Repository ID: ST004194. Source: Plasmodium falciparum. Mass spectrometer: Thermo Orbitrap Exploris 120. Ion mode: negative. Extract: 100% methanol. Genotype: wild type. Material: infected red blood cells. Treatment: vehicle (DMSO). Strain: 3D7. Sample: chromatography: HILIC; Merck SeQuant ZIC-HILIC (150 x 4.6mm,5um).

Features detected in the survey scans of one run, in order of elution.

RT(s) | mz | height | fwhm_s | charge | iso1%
741 | 238.929 | 1.5e5 | 19 | - | -
741 | 684.749 | 1.3e5 | 5 | - | -
741 | 735.707 | 8.7e4 | 8 | - | -
741 | 759.714 | 6.9e4 | 5 | - | -
741 | 487.805 | 6.6e4 | 5 | - | -
741 | 166.996 | 6.5e4 | 9 | - | -
741 | 764.051 | 6.0e4 | 11 | - | -
742 | 458.826 | 5.3e5 | 9 | - | -
742 | 304.901 | 4.3e5 | 17 | - | -
742 | 677.753 | 2.1e5 | 7 | - | -
742 | 372.858 | 2.1e5 | 7 | - | -
742 | 834.678 | 1.7e5 | 6 | - | -
742 | 688.744 | 1.7e5 | 6 | - | -
742 | 606.782 | 1.6e5 | 7 | - | -
742 | 447.836 | 1.4e5 | 6 | - | -
742 | 635.761 | 1.4e5 | 5 | - | -
742 | 582.779 | 1.2e5 | 5 | - | -
742 | 666.762 | 1.0e5 | 5 | - | -
742 | 309.506 | 1.0e5 | 15 | - | -
742 | 531.805 | 9.8e4 | 10 | - | -
742 | 770.705 | 8.6e4 | 4 | - | -
742 | 381.863 | 8.1e4 | 6 | - | -
742 | 781.696 | 6.9e4 | 5 | - | -
742 | 93.020 | 6.7e4 | 5 | - | -
742 | 489.827 | 6.1e4 | 6 | - | -
743 | 376.865 | 6.1e5 | 15 | - | -
743 | 564.791 | 5.8e5 | 11 | 1 | 12
743 | 323.883 | 3.1e5 | 16 | - | -
743 | 500.818 | 3.0e5 | 6 | - | -
743 | 476.837 | 2.5e5 | 16 | - | -
743 | 542.809 | 2.2e5 | 16 | - | -
743 | 584.787 | 1.6e5 | 9 | - | -
743 | 1024.624 | 1.5e5 | 7 | - | -
743 | 752.716 | 1.4e5 | 6 | - | -
743 | 308.061 | 1.3e5 | 26 | - | -
743 | 699.734 | 1.2e5 | 6 | - | -
743 | 940.642 | 9.7e4 | 4 | - | -
743 | 741.398 | 9.3e4 | 6 | 3 | 102
743 | 858.679 | 8.4e4 | 7 | - | -
743 | 805.699 | 8.0e4 | 6 | - | -
743 | 706.077 | 7.9e4 | 6 | - | -
743 | 467.832 | 7.1e4 | 5 | - | -
744 | 659.764 | 3.5e5 | 8 | - | -
744 | 776.720 | 2.9e5 | 9 | - | -
744 | 723.737 | 2.3e5 | 9 | - | -
744 | 648.773 | 2.3e5 | 11 | - | -
744 | 829.701 | 1.2e5 | 11 | - | -
744 | 772.711 | 8.2e4 | 4 | - | -
744 | 719.408 | 7.1e4 | 6 | - | -
744 | 664.766 | 6.9e4 | 9 | - | -
744 | 115.003 | 6.8e4 | 5 | - | -
744 | 626.777 | 6.1e4 | 5 | - | -
745 | 670.755 | 6.5e5 | 10 | - | -
745 | 396.861 | 6.0e5 | 16 | - | -
745 | 565.048 | 5.8e5 | 13 | 1 | 15
745 | 449.843 | 4.7e5 | 15 | - | -
745 | 588.794 | 4.3e5 | 14 | 1 | 11
745 | 860.702 | 2.4e5 | 9 | - | -
745 | 617.773 | 2.1e5 | 7 | - | -
745 | 743.732 | 2.1e5 | 7 | - | -
745 | 966.666 | 1.7e5 | 11 | - | -
745 | 690.751 | 1.7e5 | 9 | - | -
745 | 882.684 | 1.6e5 | 7 | - | -
745 | 686.757 | 1.5e5 | 6 | - | -
745 | 722.078 | 1.4e5 | 9 | - | -
745 | 604.783 | 1.3e5 | 11 | - | -
745 | 757.401 | 1.2e5 | 9 | - | -
745 | 642.277 | 8.2e4 | 11 | 2 | 79
745 | 754.737 | 7.7e4 | 8 | - | -
745 | 896.014 | 6.9e4 | 6 | - | -
745 | 790.051 | 6.5e4 | 5 | - | -
745 | 274.141 | 6.4e4 | 12 | - | -
745 | 931.664 | 6.3e4 | 6 | - | -
745 | 127.897 | 6.0e4 | 27 | - | -
746 | 608.790 | 3.1e5 | 11 | - | -
746 | 429.847 | 2.4e5 | 10 | - | -
746 | 818.711 | 1.2e5 | 9 | - | -
746 | 935.665 | 1.2e5 | 9 | - | -
746 | 735.409 | 1.2e5 | 8 | - | -
746 | 812.041 | 1.0e5 | 7 | - | -
746 | 402.995 | 8.1e4 | 13 | - | -
746 | 712.746 | 6.9e4 | 7 | - | -
746 | 343.879 | 6.8e4 | 12 | - | -
747 | 641.776 | 5.5e5 | 14 | 1 | 12
747 | 988.648 | 3.6e5 | 11 | - | -
747 | 800.722 | 2.8e5 | 16 | - | -
747 | 587.030 | 2.4e5 | 12 | 1 | 19
747 | 820.717 | 2.2e5 | 14 | - | -
747 | 912.017 | 1.0e5 | 9 | - | -
747 | 736.749 | 1.0e5 | 21 | - | -
747 | 770.731 | 9.6e4 | 14 | - | -
747 | 796.714 | 9.2e4 | 7 | - | -
747 | 902.680 | 9.1e4 | 10 | - | -
747 | 575.804 | 9.0e4 | 7 | - | -
747 | 662.274 | 7.7e4 | 9 | 2 | 69
747 | 871.693 | 7.6e4 | 7 | - | -
747 | 630.994 | 7.6e4 | 9 | - | -
747 | 841.374 | 7.5e4 | 10 | - | -
747 | 282.020 | 6.5e4 | 11 | - | -
748 | 555.808 | 4.5e5 | 15 | - | -
748 | 694.758 | 4.4e5 | 13 | 1 | 10
748 | 714.754 | 3.7e5 | 12 | - | -
748 | 482.829 | 3.0e5 | 15 | - | -
748 | 828.043 | 1.4e5 | 8 | - | -
748 | 876.695 | 1.0e5 | 10 | - | -
748 | 700.088 | 8.6e4 | 9 | - | -
748 | 202.120 | 7.6e4 | 16 | - | -
748 | 982.661 | 7.5e4 | 6 | - | -
748 | 672.776 | 7.5e4 | 10 | - | -
748 | 392.043 | 7.4e4 | 16 | - | -
748 | 1004.649 | 6.5e4 | 5 | - | -
748 | 847.362 | 6.4e4 | 6 | - | -
749 | 661.772 | 4.1e5 | 11 | - | -
749 | 747.740 | 4.0e5 | 13 | - | -
749 | 767.735 | 2.8e5 | 11 | - | -
749 | 630.785 | 2.7e5 | 12 | - | -
749 | 853.705 | 2.7e5 | 14 | - | -
749 | 738.081 | 2.2e5 | 12 | - | -
749 | 959.669 | 1.7e5 | 16 | - | -
749 | 577.803 | 1.4e5 | 12 | - | -
749 | 609.012 | 1.3e5 | 12 | - | -
749 | 792.721 | 1.3e5 | 8 | - | -
749 | 806.052 | 1.1e5 | 13 | - | -
749 | 969.329 | 8.1e4 | 11 | - | -
749 | 934.008 | 7.7e4 | 10 | - | -
749 | 93.020 | 7.1e4 | 11 | - | -
749 | 703.093 | 6.5e4 | 10 | - | -
749 | 809.058 | 6.4e4 | 16 | - | -
749 | 831.723 | 6.1e4 | 8 | - | -
750 | 906.686 | 2.0e5 | 18 | - | -
750 | 751.411 | 2.0e5 | 14 | - | -
750 | 926.682 | 1.7e5 | 16 | - | -
750 | 786.733 | 1.6e5 | 16 | - | -
750 | 680.768 | 1.5e5 | 15 | - | -
750 | 723.426 | 1.1e5 | 14 | - | -
750 | 738.415 | 9.7e4 | 11 | - | -
750 | 863.364 | 9.6e4 | 7 | - | -
750 | 589.295 | 6.7e4 | 12 | - | -
750 | 112.052 | 6.4e4 | 11 | - | -
750 | 730.753 | 6.2e4 | 7 | - | -
750 | 857.376 | 1.7e5 | 15 | - | -
750 | 928.019 | 1.4e5 | 9 | - | -
750 | 873.701 | 1.3e5 | 13 | - | -
750 | 716.089 | 1.3e5 | 15 | - | -
750 | 125.899 | 9.3e4 | 29 | - | -
750 | 1020.653 | 8.4e4 | 21 | - | -
750 | 1032.648 | 8.0e4 | 11 | - | -
750 | 681.102 | 7.3e4 | 7 | - | -
751 | 773.402 | 2.4e5 | 13 | - | -
751 | 879.366 | 2.0e5 | 16 | - | -
751 | 667.438 | 1.4e5 | 15 | - | -
751 | 963.341 | 1.3e5 | 14 | - | -
751 | 857.710 | 9.5e4 | 8 | - | -
751 | 102.990 | 7.0e4 | 10 | - | -
752 | 702.759 | 2.5e5 | 15 | - | -
752 | 822.054 | 2.4e5 | 13 | - | -
752 | 914.688 | 2.2e5 | 12 | - | -
752 | 808.723 | 1.9e5 | 14 | - | -
752 | 844.045 | 1.7e5 | 19 | - | -
752 | 892.697 | 1.6e5 | 9 | - | -
752 | 725.758 | 7.7e4 | 12 | - | -
752 | 597.387 | 6.2e4 | 7 | - | -
753 | 950.009 | 1.3e5 | 25 | - | -
753 | 695.260 | 8.1e4 | 10 | - | -
753 | 1033.984 | 7.5e4 | 14 | - | -
754 | 1012.651 | 1.5e5 | 11 | - | -
755 | 998.662 | 1.1e5 | 33 | - | -
755 | 950.343 | 8.0e4 | 6 | - | -
755 | 879.701 | 7.7e4 | 9 | - | -
756 | 194.906 | 5.1e5 | 4 | - | -
756 | 726.777 | 9.0e4 | 22 | - | -
756 | 93.020 | 7.8e4 | 5 | - | -
756 | 384.032 | 7.1e4 | 7 | - | -
756 | 915.022 | 6.2e4 | 15 | - | -
756 | 970.709 | 6.1e4 | 6 | - | -
757 | 362.051 | 1.9e5 | 12 | - | -
757 | 71.014 | 1.1e5 | 12 | - | -
757 | 400.850 | 7.8e4 | 12 | - | -
757 | 1034.651 | 7.0e4 | 7 | - | -
757 | 928.353 | 6.9e4 | 9 | 3 | 144
758 | 115.004 | 2.6e5 | 11 | - | -
758 | 372.141 | 1.9e5 | 13 | - | -
759 | 939.701 | 7.9e4 | 8 | - | -
759 | 752.767 | 7.5e4 | 10 | - | -
760 | 985.331 | 1.9e5 | 15 | - | -
760 | 1037.656 | 1.5e5 | 32 | - | -
760 | 864.744 | 8.1e4 | 16 | - | -
760 | 286.890 | 7.5e4 | 35 | - | -
760 | 696.779 | 2.1e5 | 14 | - | -
760 | 992.686 | 7.8e4 | 5 | - | -
761 | 259.022 | 2.5e5 | 12 | - | -
761 | 84.991 | 7.9e4 | 11 | - | -
762 | 116.929 | 4.5e5 | 4 | - | -
762 | 465.856 | 3.6e5 | 32 | - | -
762 | 228.926 | 1.9e5 | 11 | - | -
762 | 645.291 | 1.2e5 | 6 | - | -
762 | 673.795 | 9.2e4 | 18 | - | -
762 | 710.272 | 7.4e4 | 8 | - | -
762 | 1014.999 | 7.1e4 | 5 | 3 | 188
763 | 851.405 | 1.0e5 | 19 | - | -
763 | 294.893 | 7.9e4 | 9 | - | -
764 | 855.726 | 2.5e5 | 26 | - | -
764 | 993.669 | 1.9e5 | 8 | - | -
764 | 939.708 | 1.7e5 | 10 | - | -
764 | 923.362 | 1.5e5 | 29 | - | -
764 | 334.883 | 1.4e5 | 11 | - | -
764 | 633.127 | 1.1e5 | 10 | - | -
764 | 803.745 | 6.7e4 | 17 | - | -
764 | 879.398 | 6.7e4 | 16 | - | -
764 | 853.753 | 6.6e4 | 14 | - | -
764 | 957.369 | 6.4e4 | 10 | - | -
764 | 180.926 | 5.8e4 | 16 | - | -
765 | 194.906 | 3.2e5 | 7 | - | -
765 | 970.709 | 1.3e5 | 20 | - | -
765 | 720.766 | 8.6e4 | 6 | - | -
765 | 70.311 | 7.7e4 | 55 | - | -
765 | 91.040 | 7.5e4 | 77 | - | -
765 | 246.898 | 6.6e4 | 8 | - | -
766 | 122.969 | 2.7e5 | 6 | - | -
766 | 256.927 | 2.1e5 | 36 | - | -
766 | 611.145 | 2.0e5 | 12 | - | -
766 | 327.051 | 1.5e5 | 11 | - | -
766 | 228.921 | 1.1e5 | 17 | - | -
766 | 930.940 | 8.0e4 | 6 | - | -
767 | 845.222 | 2.0e5 | 31 | - | -
767 | 211.953 | 1.7e5 | 26 | - | -
767 | 790.072 | 1.6e5 | 40 | - | -
767 | 1020.161 | 1.2e5 | 22 | - | -
767 | 936.702 | 8.8e4 | 16 | - | -
767 | 91.030 | 7.9e4 | 28 | - | -
768 | 754.082 | 6.8e5 | 57 | - | -
768 | 295.405 | 2.8e5 | 26 | - | -
768 | 749.761 | 2.7e5 | 30 | - | -
768 | 269.928 | 2.0e5 | 36 | - | -
768 | 296.908 | 1.8e5 | 36 | - | -
768 | 972.681 | 1.7e5 | 52 | - | -
768 | 334.910 | 1.5e5 | 26 | - | -
768 | 122.971 | 1.2e5 | 19 | - | -
768 | 408.883 | 1.2e5 | 33 | - | -
768 | 242.948 | 1.2e5 | 26 | - | -
768 | 894.052 | 1.0e5 | 7 | - | -
768 | 689.452 | 8.5e4 | 6 | - | -
768 | 188.945 | 8.0e4 | 33 | - | -
768 | 140.982 | 7.8e4 | 6 | - | -
768 | 87.045 | 7.0e4 | 12 | - | -
768 | 82.085 | 5.9e4 | 57 | - | -
769 | 767.413 | 5.2e5 | 56 | - | -
769 | 825.729 | 5.0e5 | 35 | - | -
769 | 895.368 | 4.9e5 | 51 | - | -
769 | 305.069 | 3.2e5 | 13 | 2 | 33
769 | 864.718 | 2.9e5 | 36 | - | -
769 | 508.837 | 2.3e5 | 26 | - | -
769 | 732.427 | 1.8e5 | 21 | - | -
769 | 124.002 | 1.8e5 | 29 | - | -
769 | 931.359 | 1.7e5 | 14 | - | -
769 | 335.398 | 1.5e5 | 10 | - | -
769 | 844.077 | 1.4e5 | 43 | - | -
769 | 190.944 | 1.4e5 | 35 | - | -
769 | 316.060 | 1.4e5 | 14 | - | -
769 | 878.710 | 1.3e5 | 19 | - | -
769 | 655.289 | 1.2e5 | 33 | 2 | 77
769 | 621.815 | 1.2e5 | 14 | - | -
769 | 142.982 | 1.2e5 | 30 | - | -
769 | 993.922 | 1.1e5 | 26 | - | -
769 | 350.040 | 1.0e5 | 12 | - | -
769 | 454.352 | 9.7e4 | 12 | - | -
769 | 555.825 | 9.3e4 | 10 | - | -
769 | 901.381 | 8.5e4 | 7 | - | -
769 | 716.091 | 7.7e4 | 9 | - | -
769 | 386.238 | 7.2e4 | 11 | - | -
769 | 244.963 | 7.1e4 | 18 | - | -
769 | 655.109 | 7.0e4 | 6 | - | -
769 | 1025.663 | 6.4e4 | 6 | - | -
770 | 484.850 | 5.9e5 | 30 | - | -
770 | 171.960 | 5.6e5 | 33 | - | -
770 | 310.935 | 5.2e5 | 32 | - | -
770 | 402.872 | 4.0e5 | 33 | - | -
770 | 295.907 | 3.9e5 | 36 | - | -
770 | 343.896 | 3.5e5 | 32 | - | -
770 | 739.258 | 3.4e5 | 31 | 2 | 83
770 | 237.932 | 3.1e5 | 30 | - | -
770 | 313.918 | 2.8e5 | 36 | - | -
770 | 147.963 | 2.4e5 | 19 | - | -
770 | 590.815 | 2.2e5 | 27 | - | -
770 | 165.973 | 2.1e5 | 23 | - | -
770 | 860.715 | 2.0e5 | 6 | - | -
770 | 190.955 | 2.0e5 | 36 | - | -
770 | 489.853 | 1.6e5 | 8 | - | -
770 | 449.861 | 1.6e5 | 32 | - | -
770 | 739.428 | 1.5e5 | 25 | 3 | 185
770 | 782.076 | 1.5e5 | 16 | - | -
770 | 674.797 | 1.4e5 | 19 | - | -
770 | 944.690 | 1.3e5 | 7 | - | -
770 | 698.272 | 1.1e5 | 5 | - | -
770 | 858.731 | 9.8e4 | 15 | - | -
770 | 102.990 | 9.5e4 | 39 | - | -
770 | 914.719 | 9.5e4 | 14 | - | -
770 | 203.987 | 8.9e4 | 34 | - | -
770 | 73.976 | 8.8e4 | 62 | - | -
770 | 76.198 | 7.0e4 | 55 | - | -
770 | 129.017 | 5.9e4 | 5 | - | -
771 | 270.942 | 6.5e5 | 36 | - | -
771 | 758.754 | 5.6e5 | 34 | - | -
771 | 376.907 | 5.2e5 | 30 | - | -
771 | 227.948 | 5.0e5 | 31 | - | -
771 | 182.989 | 4.9e5 | 37 | - | -
771 | 416.899 | 4.1e5 | 29 | - | -
771 | 686.276 | 3.5e5 | 36 | - | -
771 | 482.871 | 3.2e5 | 32 | - | -
771 | 772.746 | 1.9e5 | 29 | - | -
771 | 362.891 | 1.7e5 | 29 | - | -
771 | 522.864 | 1.6e5 | 31 | - | -
771 | 269.958 | 1.6e5 | 24 | - | -
771 | 984.674 | 1.5e5 | 29 | - | -
771 | 468.855 | 1.4e5 | 20 | - | -
771 | 653.796 | 1.4e5 | 16 | - | -
771 | 99.006 | 1.4e5 | 45 | - | -
771 | 754.751 | 1.3e5 | 40 | - | -
771 | 103.411 | 1.0e5 | 50 | - | -
771 | 181.009 | 1.0e5 | 42 | - | -
771 | 917.700 | 9.7e4 | 36 | - | -
771 | 676.112 | 9.6e4 | 10 | - | -
771 | 164.978 | 9.4e4 | 38 | - | -
771 | 706.780 | 8.2e4 | 5 | - | -
771 | 180.926 | 7.4e4 | 12 | - | -
771 | 699.480 | 7.3e4 | 7 | - | -
771 | 743.257 | 7.0e4 | 14 | - | -
771 | 134.973 | 6.3e4 | 12 | - | -
771 | 272.922 | 4.8e5 | 37 | - | -
771 | 348.888 | 3.9e5 | 29 | - | -
771 | 228.938 | 2.1e5 | 30 | - | -
771 | 1010.163 | 1.7e5 | 34 | - | -
771 | 588.835 | 1.3e5 | 24 | - | -
771 | 916.036 | 1.3e5 | 7 | - | -
771 | 719.429 | 1.1e5 | 19 | - | -
771 | 208.954 | 1.1e5 | 36 | - | -
771 | 816.084 | 1.1e5 | 20 | - | -
771 | 775.084 | 1.1e5 | 8 | - | -
771 | 567.830 | 1.0e5 | 28 | - | -
771 | 620.812 | 8.9e4 | 19 | - | -
771 | 727.779 | 8.7e4 | 13 | - | -
771 | 228.944 | 8.1e4 | 15 | - | -
771 | 568.833 | 7.0e4 | 9 | - | -
772 | 950.685 | 5.3e5 | 59 | - | -
772 | 613.800 | 5.1e5 | 40 | - | -
772 | 979.342 | 4.6e5 | 41 | - | -
772 | 246.942 | 3.8e5 | 36 | - | -
772 | 970.681 | 2.9e5 | 36 | - | -
772 | 580.312 | 2.1e5 | 41 | 2 | 63
772 | 874.046 | 1.7e5 | 13 | - | -
772 | 979.676 | 1.7e5 | 12 | - | -
772 | 961.690 | 1.6e5 | 47 | - | -
772 | 898.706 | 1.6e5 | 34 | - | -
772 | 400.881 | 1.6e5 | 12 | - | -
772 | 768.082 | 1.4e5 | 25 | - | -
772 | 711.433 | 1.3e5 | 26 | - | -
772 | 101.989 | 1.3e5 | 19 | - | -
772 | 795.416 | 1.3e5 | 17 | - | -
772 | 315.402 | 1.2e5 | 25 | - | -
772 | 865.726 | 1.1e5 | 26 | - | -
772 | 697.438 | 1.0e5 | 14 | - | -
772 | 692.782 | 9.8e4 | 36 | - | -
772 | 964.694 | 9.2e4 | 11 | - | -
772 | 906.734 | 8.8e4 | 9 | - | -
772 | 811.762 | 6.7e4 | 11 | - | -
773 | 802.738 | 6.7e5 | 57 | - | -
773 | 526.828 | 5.8e5 | 29 | 1 | 14
773 | 480.853 | 3.5e5 | 36 | - | -
773 | 228.924 | 3.1e5 | 16 | - | -
773 | 826.730 | 1.9e5 | 32 | - | -
773 | 270.929 | 1.9e5 | 28 | - | -
773 | 852.719 | 1.8e5 | 26 | - | -
773 | 967.180 | 1.7e5 | 18 | - | -
773 | 79.863 | 1.6e5 | 52 | - | -
773 | 928.059 | 1.6e5 | 8 | - | -
773 | 914.197 | 1.4e5 | 8 | - | -
773 | 769.771 | 1.2e5 | 19 | - | -
773 | 957.432 | 1.0e5 | 25 | - | -
773 | 188.934 | 9.9e4 | 19 | - | -
773 | 957.680 | 8.7e4 | 7 | - | -
773 | 740.262 | 6.4e4 | 6 | - | -
774 | 1014.670 | 6.4e5 | 49 | 1 | 16
774 | 368.383 | 6.1e5 | 31 | 2 | 63
774 | 336.900 | 3.8e5 | 36 | - | -
774 | 760.752 | 3.4e5 | 45 | - | -
774 | 866.717 | 3.1e5 | 52 | - | -
774 | 601.806 | 2.7e5 | 36 | - | -
774 | 813.734 | 2.6e5 | 48 | - | -
774 | 643.797 | 2.1e5 | 21 | - | -
774 | 400.850 | 2.0e5 | 30 | - | -
774 | 228.942 | 1.7e5 | 21 | - | -
774 | 514.334 | 1.4e5 | 54 | - | -
774 | 402.883 | 1.3e5 | 28 | - | -
774 | 1004.669 | 1.2e5 | 21 | - | -
774 | 939.708 | 1.0e5 | 30 | - | -
774 | 140.975 | 8.6e4 | 9 | - | -
774 | 856.228 | 7.0e4 | 7 | - | -
775 | 683.439 | 6.7e5 | 59 | - | -
775 | 707.770 | 3.7e5 | 45 | - | -
775 | 772.245 | 3.1e5 | 48 | - | -
